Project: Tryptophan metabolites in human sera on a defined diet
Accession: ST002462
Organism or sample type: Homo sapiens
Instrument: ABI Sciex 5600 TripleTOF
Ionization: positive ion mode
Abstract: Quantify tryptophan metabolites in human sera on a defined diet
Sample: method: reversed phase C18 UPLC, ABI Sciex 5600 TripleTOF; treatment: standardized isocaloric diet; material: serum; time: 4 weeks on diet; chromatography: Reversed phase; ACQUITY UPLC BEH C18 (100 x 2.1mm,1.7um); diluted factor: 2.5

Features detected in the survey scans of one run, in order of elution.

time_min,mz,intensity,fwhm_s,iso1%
12.23,241.205,4.1e2,12,-
12.23,371.144,2.7e2,53,-
12.23,319.224,2.5e2,18,-
12.23,251.190,2.4e2,18,-
12.23,161.147,2.0e2,23,-
12.23,163.164,1.8e2,14,-
12.23,181.175,1.4e2,23,-
12.23,133.113,1.4e2,25,-
12.23,234.112,1.4e2,30,-
12.23,361.241,1.1e2,16,-
12.23,207.121,1.1e2,30,-
12.23,90.514,1.1e2,16,-
12.27,297.201,6.0e2,16,-
12.27,381.328,3.0e2,16,-
12.27,359.278,2.5e2,18,-
12.27,239.115,2.4e2,34,-
12.27,442.388,2.3e2,16,-
12.27,398.355,2.1e2,18,-
12.27,301.174,2.0e2,32,-
12.27,69.998,1.9e2,78,-
12.27,199.189,1.5e2,28,-
12.27,213.132,1.5e2,67,-
12.27,377.274,9.2e1,28,-
12.31,491.376,3.6e2,14,-
12.31,215.148,3.4e2,16,-
12.31,295.279,3.3e2,41,-
12.31,136.074,3.3e2,21,-
12.31,143.972,3.2e2,11,-
12.31,398.807,2.9e2,80,-
12.31,345.280,2.9e2,9,-
12.31,411.286,2.7e2,23,-
12.31,220.203,2.6e2,60,-
12.31,147.130,2.6e2,14,-
12.31,414.322,2.4e2,16,-
12.31,382.335,2.3e2,16,-
12.31,341.132,2.1e2,76,-
12.31,261.250,2.0e2,14,-
12.31,380.283,1.9e2,14,-
12.31,329.232,1.8e2,14,-
12.31,307.184,1.7e2,18,-
12.31,169.103,1.5e2,34,-
12.31,377.782,1.5e2,25,-
12.31,81.077,1.4e2,16,-
12.31,167.086,1.2e2,51,-
12.31,163.091,1.2e2,32,-
12.31,165.107,9.9e1,32,-
12.31,270.305,9.5e1,21,-
12.31,267.151,9.5e1,32,-
12.31,94.072,9.4e1,18,-
12.34,308.256,4.5e2,18,-
12.34,239.190,4.0e2,14,-
12.34,425.358,3.0e2,18,-
12.34,365.235,2.9e2,37,-
12.34,496.397,2.7e2,18,-
12.34,412.322,1.8e2,25,-
12.34,200.186,1.6e2,14,-
12.34,311.180,1.3e2,28,-
12.34,123.092,1.2e2,74,-
12.38,199.117,3.6e2,18,-
12.38,396.316,2.9e2,18,-
12.38,193.141,2.3e2,46,-
12.38,240.221,9.9e1,14,-
12.38,426.370,9.9e1,9,-
12.38,233.177,8.5e1,14,-
12.42,353.233,5.7e2,9,-
12.42,125.106,4.6e2,11,-
12.42,213.171,3.4e2,9,-
12.42,179.124,2.1e2,60,-
12.42,478.380,2.0e2,21,-
12.42,243.135,1.8e2,16,-
12.42,341.197,1.6e2,25,-
12.42,179.161,9.9e1,32,-
12.46,237.173,4.1e2,14,-
12.46,393.344,2.0e2,18,-
12.46,290.240,1.2e2,18,-
12.50,225.207,2.5e2,9,-
12.50,372.227,2.0e2,39,-
12.50,355.149,1.3e2,37,-
12.50,463.390,9.8e1,11,-
12.54,415.281,1.7e2,14,-
12.54,169.139,1.3e2,46,-
12.54,315.213,1.2e2,28,-
12.57,309.201,4.9e2,12,-
12.57,269.204,3.0e2,14,-
12.57,373.229,2.7e2,21,-
12.57,135.129,2.2e2,9,-
12.57,123.127,2.1e2,14,-
12.57,52.021,1.9e2,18,-
12.57,395.246,1.1e2,23,-
12.57,263.265,1.0e2,23,-
12.65,209.175,3.1e2,14,-
12.65,114.100,3.0e2,21,-
12.65,223.192,2.7e2,21,-
12.65,173.096,2.6e2,62,-
12.65,165.106,2.2e2,11,-
12.65,150.142,1.8e2,124,-
12.65,237.209,1.8e2,64,-
12.73,491.360,4.5e2,14,-
12.73,80.055,4.4e2,18,-
12.73,124.098,4.2e2,28,-
12.73,370.300,4.1e2,16,32
12.73,253.167,3.3e2,14,-
12.73,330.299,3.2e2,25,-
12.73,214.201,3.1e2,18,-
12.73,69.049,2.1e2,57,-
12.73,307.222,2.0e2,44,-
12.73,185.133,1.1e2,34,-
12.73,188.073,1.1e2,55,-
12.77,195.122,5.5e2,11,-
12.77,98.969,5.5e2,18,-
12.77,219.196,4.1e2,25,-
12.77,436.392,3.9e2,14,-
12.77,130.061,3.7e2,18,-
12.77,398.380,3.7e2,30,-
12.77,236.193,3.6e2,11,-
12.77,118.132,3.5e2,16,-
12.77,136.125,3.2e2,21,-
12.77,261.174,3.0e2,23,-
12.77,395.373,2.8e2,23,-
12.77,215.148,2.7e2,16,-
12.77,269.274,2.3e2,23,-
12.77,143.971,2.2e2,16,-
12.77,153.105,1.7e2,39,-
12.80,345.182,3.0e2,34,-
12.80,306.313,2.3e2,30,-
12.84,471.350,3.7e2,16,-
12.88,439.378,4.1e2,11,-
12.88,456.406,3.6e2,16,-
12.88,359.366,3.2e2,25,-
12.88,263.191,2.1e2,23,-
12.88,323.183,1.2e2,21,-
12.88,367.340,1.1e2,34,-
12.92,495.313,4.7e2,9,-
12.92,455.315,4.1e2,21,-
12.92,396.289,3.3e2,14,-
12.92,409.267,2.4e2,30,-
12.92,235.193,2.2e2,76,-
12.92,351.825,1.9e2,44,-
12.92,225.208,1.9e2,51,-
12.92,393.264,1.8e2,44,-
12.92,404.835,1.8e2,9,-
12.92,355.151,1.8e2,23,-
12.92,394.307,1.4e2,34,-
12.92,377.273,1.4e2,14,-
12.92,249.137,1.1e2,16,-
12.96,332.256,5.9e2,28,-
12.96,354.300,5.9e2,16,-
12.96,329.273,5.7e2,16,-
12.96,269.204,2.8e2,18,-
12.96,352.258,2.2e2,11,-
12.96,277.173,2.0e2,21,-
12.96,275.193,1.6e2,34,-
12.96,370.797,1.5e2,23,-
13.00,279.262,5.9e2,28,-
13.00,478.383,5.2e2,41,-
13.00,209.212,5.0e2,16,-
13.00,275.230,4.6e2,11,-
13.00,308.255,3.3e2,23,-
13.00,305.191,3.1e2,21,-
13.00,351.274,3.1e2,14,-
13.00,323.219,2.7e2,25,-
13.00,186.167,2.5e2,14,-
13.00,423.287,2.3e2,16,-
13.00,321.243,2.3e2,44,-
13.00,401.300,2.2e2,18,-
13.00,463.396,2.1e2,18,-
13.00,385.324,1.7e2,30,-
13.00,347.221,1.2e2,25,-
13.00,193.178,1.1e2,18,-
13.03,423.284,5.9e2,21,-
13.03,460.346,4.8e2,18,-
13.03,163.127,3.3e2,9,-
13.03,391.375,3.2e2,39,-
13.03,239.225,2.4e2,7,-
13.03,375.260,2.2e2,23,-
13.03,135.129,2.2e2,18,-
13.03,221.212,1.9e2,11,-
13.03,255.277,1.9e2,21,-
13.03,337.238,1.9e2,28,-
13.03,149.146,1.7e2,21,-
13.03,234.116,1.2e2,37,-
13.07,392.332,4.9e2,69,-
13.07,425.263,3.4e2,30,-
13.07,313.181,2.4e2,34,-
13.07,311.258,2.2e2,18,-
13.07,323.313,1.9e2,21,-
13.07,363.257,1.8e2,34,-
13.11,371.359,5.6e2,57,-
13.11,291.188,4.9e2,16,-
13.11,395.287,2.0e2,18,-
13.11,172.150,2.0e2,23,-
13.11,404.325,1.9e2,25,-
13.11,319.225,1.9e2,23,-
13.11,321.239,1.7e2,41,-
13.11,326.269,1.7e2,23,-
13.11,155.121,1.6e2,14,-
13.11,330.240,1.5e2,28,-
13.11,313.311,1.4e2,14,-
13.11,407.287,1.2e2,18,-
13.11,185.134,1.2e2,9,-
13.15,362.309,5.4e2,34,-
13.15,322.309,3.9e2,32,-
13.15,227.225,3.5e2,12,-
13.15,261.174,3.3e2,18,-
13.15,445.353,2.7e2,14,-
13.15,153.141,2.6e2,23,-
13.15,466.864,2.6e2,16,-
13.15,432.440,2.6e2,55,-
13.15,386.305,2.1e2,11,-
13.15,365.271,2.0e2,34,-
13.15,191.199,1.8e2,16,-
13.15,255.187,1.7e2,23,-
13.15,436.331,1.7e2,16,-
13.15,336.165,1.3e2,21,-
13.15,422.315,1.3e2,21,-
13.15,214.201,9.0e1,18,-
13.19,412.825,5.9e2,57,-
13.19,343.825,5.1e2,37,26
13.19,279.224,5.0e2,14,-
13.19,237.171,4.0e2,9,-
13.19,422.831,4.0e2,11,-
13.19,313.235,3.5e2,11,-
13.19,425.812,3.4e2,9,-
13.19,350.333,3.2e2,37,42
13.19,467.364,2.8e2,18,-
13.19,400.816,2.6e2,14,-
13.19,345.246,2.3e2,30,-
13.19,488.880,2.3e2,12,-
13.19,403.799,2.2e2,11,-
13.19,423.819,2.1e2,44,-
13.19,403.826,1.9e2,51,-
13.19,414.821,1.9e2,14,-
13.19,265.206,1.9e2,16,-
13.19,363.221,1.7e2,60,-
13.19,165.107,1.7e2,55,-
13.19,69.998,1.6e2,18,-
13.19,366.347,1.4e2,30,-
13.19,393.309,1.3e2,11,-
13.19,419.298,1.3e2,23,-
13.19,136.074,1.2e2,23,-
13.19,118.096,1.1e2,14,-
13.23,309.239,4.7e2,32,-
13.23,359.264,4.5e2,12,-
13.23,199.189,3.1e2,16,-
13.23,337.205,2.8e2,44,-
13.23,163.164,2.7e2,12,-
13.23,267.224,2.4e2,16,-
13.23,444.848,2.4e2,18,-
13.23,291.227,2.1e2,28,-
13.23,371.861,1.8e2,62,-
13.23,123.091,1.8e2,18,-
13.23,253.171,1.7e2,21,-
13.23,266.205,1.6e2,21,-
13.23,239.261,1.4e2,62,-
13.26,356.334,4.7e2,55,-
13.26,351.216,4.2e2,11,-
13.26,213.170,2.4e2,28,-
13.26,259.196,2.2e2,18,-
13.26,381.781,2.1e2,16,-
13.26,441.348,2.0e2,23,-
13.26,331.224,1.9e2,21,-
13.26,421.811,1.9e2,21,-
13.26,282.309,1.8e2,18,-
13.26,361.278,1.5e2,28,-
13.26,378.367,1.3e2,32,-
13.30,491.360,5.1e2,21,-
13.30,341.271,5.0e2,21,-
13.30,415.318,4.8e2,28,-
13.30,351.257,3.4e2,32,-
13.30,418.295,2.2e2,18,-
13.30,343.238,1.4e2,18,-
13.30,253.243,1.1e2,23,-
13.30,358.848,1.1e2,60,-
13.34,243.236,5.1e2,21,-
13.34,275.225,4.7e2,18,-
13.34,450.348,4.6e2,14,-
13.34,221.177,4.2e2,9,-
13.34,307.221,2.7e2,18,-
13.34,271.292,2.3e2,39,-
13.38,470.423,5.5e2,9,-
13.38,285.237,5.0e2,9,-
13.38,340.322,4.6e2,53,-
13.38,276.262,4.0e2,18,-
13.38,447.398,3.0e2,21,-
13.38,113.142,1.5e2,34,-
13.42,465.359,5.7e2,14,47
13.42,477.345,5.6e2,9,-
13.42,483.353,5.5e2,14,-
13.42,495.890,5.4e2,11,-
13.42,398.261,3.1e2,14,-
13.42,381.310,3.1e2,23,-
13.42,367.345,2.9e2,48,-
13.42,429.377,2.8e2,7,-
13.42,445.379,2.6e2,9,-
13.42,493.368,2.5e2,21,-
13.42,255.259,2.0e2,16,-
13.42,411.285,1.6e2,9,-
13.42,477.410,1.4e2,14,-
13.46,421.326,5.7e2,12,-
13.46,429.844,5.7e2,12,77
13.46,277.246,5.7e2,30,-
13.46,343.371,2.7e2,28,-
13.46,446.424,2.6e2,16,-
13.46,487.876,2.6e2,16,-
13.46,305.191,2.4e2,11,-
13.46,409.305,2.2e2,18,-
13.46,467.429,1.8e2,25,-
13.46,341.343,1.7e2,16,-
13.46,427.363,1.3e2,16,-
13.49,366.340,5.6e2,18,-
13.49,383.347,5.3e2,23,-
13.49,387.316,4.3e2,23,-
13.49,407.825,4.0e2,14,-
13.49,419.363,3.5e2,30,-
13.49,347.258,3.4e2,14,-
13.49,388.790,3.0e2,12,-
13.49,399.814,2.7e2,44,-
13.49,460.343,2.5e2,18,-
13.49,327.249,2.2e2,55,-
13.49,395.372,1.5e2,12,-
13.49,196.189,1.5e2,18,-
13.49,351.332,1.4e2,16,-
13.53,344.354,5.8e2,21,-
13.53,464.365,4.5e2,12,-
13.53,377.297,4.3e2,9,-
13.53,367.250,3.5e2,18,-
13.53,211.133,3.4e2,12,-
13.53,159.153,3.1e2,9,-
13.53,251.190,2.7e2,25,-
13.53,457.340,2.6e2,21,-
13.53,395.320,2.2e2,18,-
13.57,293.243,5.8e2,11,-
13.57,275.231,3.6e2,9,-
13.57,366.273,3.2e2,12,-
13.57,335.260,3.2e2,11,-
13.57,179.197,2.7e2,14,-
13.57,165.179,2.7e2,28,-
13.57,149.146,2.6e2,12,-
13.57,311.256,2.4e2,18,-
13.57,368.466,2.4e2,9,-
13.57,210.207,2.0e2,21,-
13.57,350.338,1.9e2,21,-
13.57,224.225,1.8e2,18,-
13.57,289.283,1.8e2,12,-
13.57,184.188,1.7e2,32,-
13.57,142.136,1.6e2,21,-
13.57,156.153,1.5e2,37,-
13.57,386.380,1.4e2,46,-
13.57,121.111,1.2e2,25,-
13.57,151.163,1.1e2,16,-
13.61,415.351,5.6e2,12,-
13.61,378.303,4.2e2,16,-
13.61,367.286,3.3e2,21,-
13.61,212.223,3.0e2,14,-
13.61,393.336,2.5e2,34,-
13.61,423.397,2.2e2,12,-
13.61,398.387,2.1e2,46,-
13.61,405.379,2.0e2,16,-
13.61,333.241,1.9e2,44,-
13.61,367.374,1.2e2,11,-
13.65,365.235,4.1e2,16,-
13.65,326.342,3.7e2,18,-
13.65,449.342,2.8e2,21,-
13.65,492.409,2.6e2,11,-
13.65,207.196,2.6e2,14,-
13.65,332.272,1.7e2,12,-
13.65,424.322,1.5e2,23,-
13.65,323.260,1.1e2,18,-
13.65,135.129,1.1e2,11,-
13.65,69.999,1.0e2,32,-
13.69,361.314,4.2e2,48,-
13.69,211.191,3.8e2,14,-
13.69,469.889,3.6e2,11,-
13.69,193.178,2.8e2,14,-
13.69,447.874,2.6e2,11,-
13.69,175.165,2.4e2,14,-
13.69,299.251,2.2e2,23,-
13.69,212.193,1.1e2,14,-
13.69,353.341,1.0e2,14,-
13.72,197.173,5.2e2,21,-
13.72,179.160,4.8e2,14,-
13.72,417.342,3.2e2,9,49
13.72,209.174,2.9e2,18,-
13.72,161.148,2.9e2,16,-
13.72,198.205,2.8e2,23,-
13.72,349.326,2.4e2,41,-
13.72,391.375,2.0e2,25,-
13.72,173.150,1.6e2,11,-
13.72,181.175,1.5e2,11,-
13.72,81.076,1.1e2,18,-
13.76,279.411,5.0e2,25,-
13.76,362.343,2.8e2,16,-
13.76,182.173,2.7e2,9,-
13.76,385.329,2.3e2,25,-
13.76,170.170,2.0e2,30,-
13.76,421.385,1.9e2,7,-
13.76,123.127,1.4e2,25,-
13.80,237.209,4.0e2,14,-
13.80,327.116,1.2e2,16,-
13.80,151.126,1.1e2,25,-
